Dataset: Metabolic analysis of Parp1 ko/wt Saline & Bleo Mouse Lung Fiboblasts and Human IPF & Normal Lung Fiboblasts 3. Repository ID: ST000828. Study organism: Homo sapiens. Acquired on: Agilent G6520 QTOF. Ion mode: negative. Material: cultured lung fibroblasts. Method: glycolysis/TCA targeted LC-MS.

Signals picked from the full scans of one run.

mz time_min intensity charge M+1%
168.013 9.62 9.2e2 - -
269.243 9.62 7.3e2 - -
417.994 9.62 5.8e2 - -
387.015 9.63 7.0e2 - -
117.055 9.65 7.6e2 - -
725.530 9.65 6.6e2 - -
181.965 9.67 1.7e3 - -
214.144 9.67 1.0e3 - -
305.022 9.67 9.9e2 - -
199.170 9.67 7.9e2 - -
168.016 9.67 6.8e2 - -
164.072 9.67 5.8e2 - -
152.002 9.68 1.8e3 - -
205.016 9.68 8.4e2 - -
308.031 9.70 8.7e2 - -
885.545 9.70 6.2e2 - -
253.215 9.72 1.0e3 - -
269.247 9.72 6.9e2 - -
176.991 9.73 6.7e2 - -
158.081 9.75 8.3e2 - -
279.232 9.75 6.4e2 - -
121.031 9.78 1.3e3 - -
220.993 9.78 7.1e2 - -
208.071 9.80 8.6e2 - -
118.150 9.82 7.5e2 - -
286.101 9.85 1.6e3 - -
174.086 9.85 1.3e3 - -
1176.232 9.85 8.9e2 - -
116.071 9.87 1.2e3 - -
200.052 9.87 8.0e2 - -
357.133 9.87 7.0e2 - -
279.230 9.87 6.2e2 - -
174.991 9.88 8.5e2 - -
909.058 9.88 6.7e2 - -
131.081 9.90 8.9e2 - -
223.025 9.90 8.4e2 - -
113.021 9.90 6.2e2 - -
242.176 9.90 6.0e2 - -
357.129 9.92 7.3e2 - -
314.116 9.92 6.1e2 - -
142.020 9.92 6.0e2 - -
187.102 9.97 7.8e2 - -
261.133 9.97 6.6e2 - -
227.199 9.98 1.3e3 - -
1031.014 9.98 1.2e3 - -
249.975 9.98 6.5e2 - -
603.958 9.98 5.8e2 - -
958.235 10.00 9.4e2 - -
319.026 10.03 8.1e2 - -
340.992 10.03 7.3e2 - -
204.068 10.03 6.7e2 - -
299.003 10.05 1.2e3 - -
204.021 10.05 7.8e2 - -
897.016 10.05 6.2e2 - -
227.066 10.07 1.8e3 - -
127.153 10.07 7.3e2 - -
199.169 10.07 6.9e2 - -
134.047 10.07 5.8e2 - -
253.215 10.08 1.1e3 - -
220.997 10.08 1.0e3 - -
167.043 10.08 8.5e2 - -
150.936 10.08 7.8e2 - -
176.990 10.08 6.6e2 - -
203.101 10.10 1.4e3 - -
227.201 10.10 1.4e3 - -
121.032 10.10 1.3e3 - -
234.081 10.10 6.6e2 - -
171.101 10.13 8.2e2 - -
796.022 10.13 6.8e2 - -
329.086 10.15 1.7e3 - -
269.243 10.15 6.1e2 - -
417.074 10.17 5.7e2 - -
766.534 10.18 7.5e2 - -
999.016 10.18 5.9e2 - -
319.028 10.20 6.5e2 - -
303.234 10.22 7.9e2 - -
264.106 10.22 5.7e2 - -
125.004 10.23 7.0e2 - -
365.134 10.25 1.7e3 1 25
142.021 10.25 6.1e2 - -
234.078 10.27 8.6e2 - -
208.071 10.27 6.2e2 - -
203.098 10.28 7.0e2 - -
263.050 10.30 8.3e2 - -
193.054 10.31 9.9e2 - -
177.039 10.31 6.3e2 - -
329.089 10.33 7.0e2 - -
241.217 10.35 1.5e3 - -
332.061 10.35 5.8e2 - -
174.992 10.37 6.1e2 - -
179.051 10.38 6.5e2 - -
195.034 10.41 6.6e2 - -
129.050 10.43 8.7e2 - -
269.244 10.43 6.0e2 - -
305.021 10.48 8.0e2 - -
227.102 10.50 7.9e2 - -
834.521 10.51 6.5e2 - -
121.033 10.53 9.2e2 - -
339.036 10.53 9.1e2 - -
345.087 10.55 1.6e3 - -
276.051 10.55 6.6e2 - -
810.526 10.55 6.0e2 - -
328.153 10.56 1.6e3 1 25
217.117 10.56 6.8e2 - -
364.124 10.56 6.8e2 - -
422.108 10.56 5.9e2 - -
325.107 10.58 8.1e2 - -
693.971 10.58 7.6e2 - -
311.167 10.58 7.0e2 - -
283.069 10.60 1.0e3 - -
293.176 10.60 6.3e2 - -
274.049 10.61 1.5e3 - -
325.018 10.61 1.3e3 - -
264.106 10.61 9.6e2 - -
319.043 10.61 8.9e2 - -
154.947 10.61 6.9e2 - -
267.074 10.61 5.8e2 - -
208.934 10.63 1.7e3 - -
210.930 10.63 6.7e2 - -
129.091 10.63 6.7e2 - -
258.920 10.65 1.0e3 - -
373.207 10.65 8.8e2 - -
316.060 10.65 6.6e2 - -
388.131 10.66 8.4e2 - -
173.090 10.66 7.3e2 - -
263.054 10.68 1.5e3 - -
418.110 10.68 1.0e3 - -
330.915 10.68 6.4e2 - -
414.194 10.68 6.2e2 - -
160.062 10.71 1.5e3 - -
203.049 10.71 1.4e3 - -
364.913 10.71 1.1e3 - -
280.979 10.73 1.5e3 - -
308.088 10.73 1.0e3 - -
221.145 10.73 8.5e2 - -
276.067 10.73 8.4e2 - -
535.166 10.73 6.0e2 - -
226.968 10.75 1.1e3 - -
402.966 10.75 1.1e3 - -
280.976 10.75 1.0e3 - -
1034.985 10.75 5.8e2 - -
294.042 10.76 5.9e2 - -
250.040 10.76 5.8e2 - -
269.247 10.78 6.3e2 - -
156.066 10.80 6.5e2 - -
94.924 10.80 5.8e2 - -
114.022 10.81 1.8e3 - -
253.048 10.81 6.2e2 - -
205.017 10.83 1.4e3 - -
405.072 10.83 1.0e3 - -
270.976 10.85 1.8e3 - -
212.021 10.85 6.3e2 - -
146.982 10.86 1.8e3 - -
287.985 10.86 1.1e3 - -
419.087 10.86 9.3e2 - -
510.322 10.86 5.9e2 - -
288.985 10.88 1.4e3 - -
130.051 10.88 8.7e2 - -
910.029 10.90 1.3e3 1 34
241.217 10.90 1.1e3 - -
287.981 10.90 1.1e3 - -
510.314 10.90 8.0e2 1 40
140.010 10.91 1.9e3 - -
429.099 10.91 9.0e2 - -
274.004 10.91 8.2e2 - -
192.995 10.91 6.3e2 - -
116.072 10.93 7.9e2 - -
289.981 10.93 7.2e2 - -
435.161 10.93 7.0e2 - -
301.095 10.93 6.3e2 - -
269.069 10.96 6.3e2 - -
279.068 10.96 5.9e2 - -
399.189 10.98 9.9e2 - -
121.031 10.98 9.4e2 - -
136.889 10.98 8.6e2 - -
222.075 11.00 9.8e2 - -
152.995 11.00 5.8e2 - -
235.180 11.01 8.0e2 - -
253.219 11.01 7.8e2 - -
227.200 11.03 1.1e3 - -
241.215 11.05 1.2e3 - -
522.280 11.05 9.4e2 - -
142.021 11.05 6.1e2 - -
126.016 11.06 7.4e2 - -
116.034 11.08 1.1e3 - -
298.997 11.10 1.3e3 - -
136.891 11.10 8.5e2 - -
199.170 11.10 7.4e2 - -
208.933 11.11 8.1e2 - -
208.070 11.11 7.6e2 - -
982.270 11.13 9.4e2 - -
321.080 11.13 7.5e2 - -
144.033 11.13 7.4e2 - -
115.037 11.13 6.3e2 - -
171.137 11.15 1.2e3 - -
253.216 11.18 8.5e2 - -
203.018 11.18 7.6e2 - -
116.072 11.18 7.5e2 - -
269.247 11.18 6.3e2 - -
88.040 11.20 1.2e3 - -
